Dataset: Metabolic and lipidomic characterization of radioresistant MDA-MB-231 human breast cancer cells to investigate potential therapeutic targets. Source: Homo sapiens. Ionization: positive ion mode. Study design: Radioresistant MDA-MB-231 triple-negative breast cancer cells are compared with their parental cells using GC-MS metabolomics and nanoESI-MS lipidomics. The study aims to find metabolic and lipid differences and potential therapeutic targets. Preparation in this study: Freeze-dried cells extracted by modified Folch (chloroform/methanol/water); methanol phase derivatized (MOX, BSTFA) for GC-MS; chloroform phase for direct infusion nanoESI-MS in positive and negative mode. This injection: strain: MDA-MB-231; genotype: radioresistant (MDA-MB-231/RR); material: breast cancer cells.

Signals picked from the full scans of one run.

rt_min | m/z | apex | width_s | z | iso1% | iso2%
1.64 | 507.6 | 5.1e4 | 7 | - | - | -
1.64 | 761.5 | 5.3e4 | 14 | 1 | 51 | -
1.65 | 611.0 | 4.6e4 | 7 | - | - | -
1.65 | 1009.3 | 4.7e4 | 6 | - | - | -
1.65 | 761.8 | 4.6e4 | 4 | 1 | 58 | -
1.65 | 610.1 | 4.0e4 | 14 | - | - | -
1.66 | 760.5 | 9.5e4 | 4 | - | - | -
1.66 | 818.4 | 5.3e4 | 7 | - | - | -
1.66 | 592.8 | 4.5e4 | 12 | 1 | 58 | -
1.66 | 803.1 | 1.3e5 | 2 | - | - | -
1.67 | 801.4 | 8.1e4 | 3 | - | - | -
1.67 | 800.5 | 7.1e4 | 4 | 1 | 77 | -
1.67 | 732.5 | 4.8e4 | 4 | - | - | -
1.67 | 1011.1 | 1.3e5 | 5 | - | - | -
1.67 | 608.8 | 4.4e4 | 7 | - | - | -
1.67 | 758.7 | 4.4e4 | 8 | - | - | -
1.67 | 611.0 | 5.4e4 | 13 | - | - | -
1.67 | 1009.3 | 4.5e4 | 10 | - | - | -
1.68 | 819.0 | 7.2e4 | 12 | - | - | -
1.68 | 802.5 | 1.0e5 | 11 | - | - | -
1.68 | 818.5 | 5.0e4 | 5 | - | - | -
1.68 | 785.9 | 4.1e4 | 5 | - | - | -
1.68 | 506.7 | 1.1e5 | 1 | - | - | -
1.69 | 786.5 | 1.1e5 | 8 | - | - | -
1.69 | 592.8 | 4.1e4 | 9 | - | - | -
1.69 | 787.9 | 7.7e4 | 15 | - | - | -
1.69 | 584.7 | 4.3e4 | 2 | - | - | -
1.69 | 787.0 | 1.2e5 | 11 | 1 | 64 | -
1.69 | 801.5 | 6.7e4 | 5 | - | - | -
1.70 | 1013.2 | 7.8e4 | 11 | - | - | -
1.70 | 787.3 | 1.1e5 | 7 | - | - | -
1.70 | 761.5 | 4.7e4 | 1 | 1 | 75 | -
1.70 | 803.4 | 9.6e4 | 5 | 1 | 68 | -
1.70 | 1011.4 | 1.5e5 | 11 | 1 | 70 | -
1.70 | 578.6 | 4.5e4 | 8 | - | - | -
1.71 | 760.5 | 9.8e4 | 8 | - | - | -
1.71 | 801.2 | 9.2e4 | 2 | - | - | -
1.71 | 563.1 | 4.7e4 | 6 | - | - | -
1.72 | 594.8 | 4.3e4 | 5 | - | - | -
1.72 | 594.0 | 4.1e4 | 6 | - | - | -
1.72 | 1010.8 | 8.0e4 | 2 | - | - | -
1.72 | 732.5 | 4.8e4 | 5 | - | - | -
1.72 | 584.7 | 4.1e4 | 1 | - | - | -
1.72 | 802.3 | 9.6e4 | 5 | - | - | -
1.72 | 819.3 | 6.1e4 | 5 | - | - | -
1.72 | 895.7 | 4.7e4 | 17 | - | - | -
1.73 | 1012.4 | 1.1e5 | 13 | 1 | 66 | -
1.73 | 760.0 | 5.1e4 | 1 | - | - | -
1.73 | 608.6 | 4.4e4 | 9 | - | - | -
1.73 | 786.1 | 5.8e4 | 2 | - | - | -
1.73 | 789.0 | 4.8e4 | 9 | - | - | -
1.74 | 786.7 | 1.2e5 | 10 | - | - | -
1.74 | 789.1 | 4.4e4 | 8 | - | - | -
1.74 | 1009.8 | 4.0e4 | 7 | - | - | -
1.74 | 1011.3 | 1.5e5 | 12 | - | - | -
1.74 | 804.0 | 8.8e4 | 20 | - | - | -
1.74 | 578.4 | 4.1e4 | 1 | - | - | -
1.74 | 800.7 | 8.1e4 | 6 | - | - | -
1.74 | 761.5 | 5.2e4 | 5 | - | - | -
1.75 | 788.1 | 7.9e4 | 7 | - | - | -
1.75 | 609.2 | 4.1e4 | 8 | - | - | -
1.75 | 800.1 | 6.0e4 | 5 | - | - | -
1.75 | 610.9 | 4.3e4 | 12 | - | - | -
1.75 | 585.1 | 6.4e4 | 5 | - | - | -
1.75 | 592.9 | 4.0e4 | 11 | - | - | -
1.76 | 802.7 | 1.1e5 | 4 | - | - | -
1.76 | 732.5 | 5.5e4 | 6 | - | - | -
1.76 | 786.2 | 6.0e4 | 1 | - | - | -
1.76 | 594.5 | 4.2e4 | 7 | - | - | -
1.77 | 802.9 | 1.2e5 | 14 | - | - | -
1.77 | 805.0 | 4.0e4 | 7 | - | - | -
1.77 | 803.4 | 8.2e4 | 1 | - | - | -
1.77 | 1011.0 | 1.3e5 | 2 | - | - | -
1.77 | 1010.1 | 4.3e4 | 3 | - | - | -
1.78 | 787.2 | 1.0e5 | 5 | - | - | -
1.78 | 720.3 | 4.8e4 | 2 | 1 | 54 | -
1.79 | 786.8 | 1.2e5 | 11 | - | - | -
1.79 | 1011.0 | 1.2e5 | 1 | - | - | -
1.79 | 595.0 | 4.7e4 | 18 | - | - | -
1.79 | 788.3 | 6.3e4 | 5 | - | - | -
1.79 | 788.2 | 7.3e4 | 11 | - | - | -
1.79 | 1010.5 | 7.1e4 | 5 | - | - | -
1.79 | 506.6 | 1.3e5 | 19 | - | - | -
1.80 | 801.7 | 8.2e4 | 13 | - | - | -
1.80 | 761.4 | 5.3e4 | 6 | 1 | 54 | -
1.80 | 1011.5 | 1.4e5 | 1 | - | - | -
1.80 | 1009.3 | 4.0e4 | 6 | - | - | -
1.81 | 585.1 | 6.2e4 | 6 | - | - | -
1.81 | 507.6 | 5.0e4 | 7 | 1 | 50 | -
1.81 | 760.5 | 9.2e4 | 3 | - | - | -
1.82 | 609.1 | 4.1e4 | 4 | - | - | -
1.82 | 819.0 | 6.6e4 | 6 | - | - | -
1.82 | 761.4 | 5.9e4 | 10 | - | - | -
1.82 | 818.6 | 5.1e4 | 8 | - | - | -
1.82 | 732.6 | 4.9e4 | 6 | - | - | -
1.83 | 1012.2 | 9.7e4 | 2 | - | - | -
1.83 | 592.7 | 4.1e4 | 2 | - | - | -
1.83 | 1010.7 | 9.0e4 | 3 | - | - | -
1.83 | 758.5 | 4.1e4 | 16 | - | - | -
1.83 | 803.3 | 1.1e5 | 3 | 1 | 54 | -
